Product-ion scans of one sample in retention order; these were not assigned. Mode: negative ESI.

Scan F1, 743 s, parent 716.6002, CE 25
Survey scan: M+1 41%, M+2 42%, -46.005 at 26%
86.0393 = 15%, 172.7870 = 16%, 176.9292 = 15%, 255.2318 = 15%, 279.3076 = 14%, 281.2482 = 20%, 290.3072 = 16%, 301.1979 = 30%, 301.2400 = 47%, 367.9927 = 14%, 665.0795 = 16%, 670.5969 = 100%

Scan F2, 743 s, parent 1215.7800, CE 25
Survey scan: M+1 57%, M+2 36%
75.0002 = 5%, 78.9579 = 21%, 138.8220 = 5%, 152.9949 = 100%, 279.2341 = 35%, 281.2479 = 9%, 307.2654 = 12%, 415.2270 = 18%, 433.2347 = 14%, 435.2500 = 10%, 461.2660 = 10%, 697.4736 = 8%, 723.5054 = 10%, 725.5100 = 7%, 958.6453 = 6%, 1215.7860 = 59%

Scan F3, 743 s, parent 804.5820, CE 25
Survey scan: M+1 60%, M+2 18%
99.9246 = 3%, 100.9326 = 9%, 115.9197 = 100%, 158.9746 = 75%, 255.2332 = 7%, 279.2343 = 3%, 280.2348 = 4%, 281.2483 = 19%, 744.5513 = 13%

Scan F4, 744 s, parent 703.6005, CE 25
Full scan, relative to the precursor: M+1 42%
83.0239 = 23%, 84.0079 = 100%, 103.8907 = 8%, 153.0709 = 7%, 192.0131 = 7%, 272.9252 = 7%, 301.2187 = 22%, 309.1214 = 7%, 364.3573 = 13%, 422.4468 = 8%, 618.5834 = 53%

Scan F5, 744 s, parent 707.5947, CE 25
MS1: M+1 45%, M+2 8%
87.0077 = 80%, 88.0031 = 15%, 112.9847 = 100%, 210.9653 = 14%, 301.2118 = 20%, 400.3396 = 12%, 413.1732 = 12%, 595.4933 = 12%, 606.7601 = 13%

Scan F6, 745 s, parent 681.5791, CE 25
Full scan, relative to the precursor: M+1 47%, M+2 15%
107.0969 = 48%, 174.8095 = 55%, 301.2330 = 99%, 393.1978 = 65%, 485.7936 = 56%, 551.4615 = 51%, 649.0464 = 56%, 681.5868 = 100%

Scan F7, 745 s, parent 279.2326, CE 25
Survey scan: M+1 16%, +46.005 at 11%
80.9851 = 2%, 279.2327 = 100%

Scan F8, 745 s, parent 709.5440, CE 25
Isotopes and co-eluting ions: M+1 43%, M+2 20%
79.0214 = 9%, 89.0234 = 100%, 140.0290 = 11%, 301.2338 = 40%, 663.6114 = 10%

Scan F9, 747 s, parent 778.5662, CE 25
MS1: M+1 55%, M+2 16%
100.9325 = 6%, 115.9197 = 100%, 158.9746 = 71%, 255.2330 = 19%, 301.2130 = 4%, 303.2320 = 5%, 718.5396 = 10%

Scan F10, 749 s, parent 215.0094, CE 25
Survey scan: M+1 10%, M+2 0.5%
214.9600 = 1%, 215.0092 = 100%, 215.0480 = 1%, 215.0579 = 1%, 215.0723 = 1%, 215.1281 = 1%

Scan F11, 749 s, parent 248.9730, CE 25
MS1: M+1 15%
112.9845 = 2%, 248.9729 = 100%

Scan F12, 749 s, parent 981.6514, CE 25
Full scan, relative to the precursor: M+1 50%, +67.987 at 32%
112.9846 = 100%, 180.9724 = 13%, 301.2035 = 3%, 785.6549 = 21%

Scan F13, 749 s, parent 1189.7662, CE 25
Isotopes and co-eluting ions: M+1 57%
78.9579 = 20%, 152.9950 = 100%, 171.0056 = 6%, 279.2332 = 28%, 280.2378 = 3%, 281.2491 = 15%, 283.2635 = 7%, 301.2119 = 7%, 301.2502 = 3%, 415.2251 = 13%, 417.2403 = 7%, 419.2592 = 7%, 433.2371 = 19%, 435.2518 = 22%, 697.4833 = 15%, 699.4929 = 10%, 1189.7643 = 65%

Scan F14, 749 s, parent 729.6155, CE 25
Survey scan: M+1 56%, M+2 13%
84.0079 = 100%, 301.2015 = 23%, 301.2418 = 31%, 551.9503 = 14%, 644.5986 = 56%

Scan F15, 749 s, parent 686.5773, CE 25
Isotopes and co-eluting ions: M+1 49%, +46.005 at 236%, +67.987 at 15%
265.2534 = 12%, 301.2068 = 3%, 310.3114 = 100%, 336.3266 = 5%, 354.3004 = 4%, 640.5701 = 16%

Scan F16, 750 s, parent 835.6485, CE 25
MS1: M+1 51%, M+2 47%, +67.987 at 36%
168.0424 = 8%, 283.2640 = 3%, 775.6618 = 8%, 785.6548 = 100%

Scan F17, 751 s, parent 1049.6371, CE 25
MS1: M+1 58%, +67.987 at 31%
110.9428 = 3%, 112.9846 = 100%, 120.9798 = 3%, 180.9720 = 12%, 209.1836 = 3%, 228.9148 = 4%, 228.9362 = 4%, 248.9593 = 10%, 785.6534 = 6%, 798.4227 = 3%

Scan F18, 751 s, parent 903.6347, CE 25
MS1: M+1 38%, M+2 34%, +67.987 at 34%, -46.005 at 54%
102.9558 = 100%, 110.9273 = 5%, 110.9361 = 6%, 287.8198 = 5%, 301.2182 = 14%, 356.2439 = 6%, 785.6567 = 36%, 843.6863 = 8%

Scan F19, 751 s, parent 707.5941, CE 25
87.0076 = 65%, 112.9846 = 60%, 209.8834 = 43%, 246.7696 = 48%, 301.2272 = 100%, 661.6166 = 49%

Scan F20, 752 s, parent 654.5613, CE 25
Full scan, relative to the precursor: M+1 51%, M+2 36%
110.9397 = 47%, 142.8745 = 32%, 144.8987 = 35%, 158.8462 = 33%, 301.2113 = 100%, 521.3531 = 35%, 641.2946 = 40%

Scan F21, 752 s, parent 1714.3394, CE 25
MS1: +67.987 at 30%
112.9846 = 100%, 785.6547 = 69%

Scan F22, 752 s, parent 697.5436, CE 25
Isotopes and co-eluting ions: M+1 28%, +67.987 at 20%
75.0178 = 35%, 88.9843 = 35%, 213.9027 = 39%, 276.8103 = 40%, 281.2482 = 75%, 301.2038 = 100%, 651.6172 = 58%

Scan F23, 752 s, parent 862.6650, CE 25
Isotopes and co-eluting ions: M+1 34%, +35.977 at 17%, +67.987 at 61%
83.1026 = 8%, 115.8371 = 9%, 168.0415 = 12%, 785.6545 = 100%, 862.6717 = 26%

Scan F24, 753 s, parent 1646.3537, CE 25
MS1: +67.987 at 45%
78.9577 = 4%, 87.2942 = 4%, 87.4057 = 3%, 168.0422 = 6%, 785.6541 = 100%, 786.6573 = 92%

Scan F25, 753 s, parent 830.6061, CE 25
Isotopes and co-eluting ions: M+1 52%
196.0377 = 4%, 229.1955 = 5%, 279.2328 = 52%, 283.2385 = 33%, 301.2325 = 4%, 327.2328 = 100%, 502.3629 = 11%, 508.3391 = 4%, 520.3762 = 33%, 622.6072 = 8%, 762.5103 = 3%, 770.5709 = 31%, 784.6478 = 10%, 830.6098 = 62%

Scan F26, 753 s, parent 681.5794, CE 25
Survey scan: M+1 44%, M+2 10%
76.8979 = 40%, 220.2481 = 29%, 242.1606 = 32%, 254.8700 = 29%, 275.0182 = 33%, 301.2162 = 100%, 422.1062 = 37%, 522.0599 = 33%

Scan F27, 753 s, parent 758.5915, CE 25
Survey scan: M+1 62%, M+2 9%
81.0420 = 3%, 112.9846 = 100%, 283.2635 = 7%, 284.2650 = 3%, 301.2159 = 11%, 624.7965 = 3%

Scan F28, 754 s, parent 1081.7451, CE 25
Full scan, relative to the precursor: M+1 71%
78.9387 = 7%, 229.1969 = 12%, 260.0490 = 8%, 279.2324 = 97%, 281.2484 = 97%, 281.2812 = 9%, 283.2433 = 39%, 301.2318 = 28%, 302.3780 = 7%, 303.2322 = 18%, 325.0661 = 7%, 327.2333 = 100%, 368.4324 = 7%, 405.3036 = 11%, 523.3304 = 8%, 603.7080 = 8%, 687.8538 = 8%, 1081.7566 = 98%

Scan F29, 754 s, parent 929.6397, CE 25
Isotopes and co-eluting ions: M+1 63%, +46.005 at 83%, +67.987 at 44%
110.9470 = 5%, 128.9584 = 16%, 129.0184 = 7%, 166.2112 = 3%, 168.0420 = 5%, 301.2201 = 5%, 785.6556 = 100%

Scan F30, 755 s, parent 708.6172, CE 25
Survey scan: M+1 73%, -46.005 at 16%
89.0232 = 10%, 406.3694 = 5%, 431.0963 = 3%, 662.6098 = 100%

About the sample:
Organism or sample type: Mus musculus
Instrument: Thermo Q Exactive Plus Orbitrap
Preparation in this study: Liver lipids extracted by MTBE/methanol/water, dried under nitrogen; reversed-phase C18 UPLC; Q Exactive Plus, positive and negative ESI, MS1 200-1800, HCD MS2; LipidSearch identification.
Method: negative mode, reversed phase C18
Material: liver
Genotype: wild type
Treatment: 24 h fasting, no NAC
Sample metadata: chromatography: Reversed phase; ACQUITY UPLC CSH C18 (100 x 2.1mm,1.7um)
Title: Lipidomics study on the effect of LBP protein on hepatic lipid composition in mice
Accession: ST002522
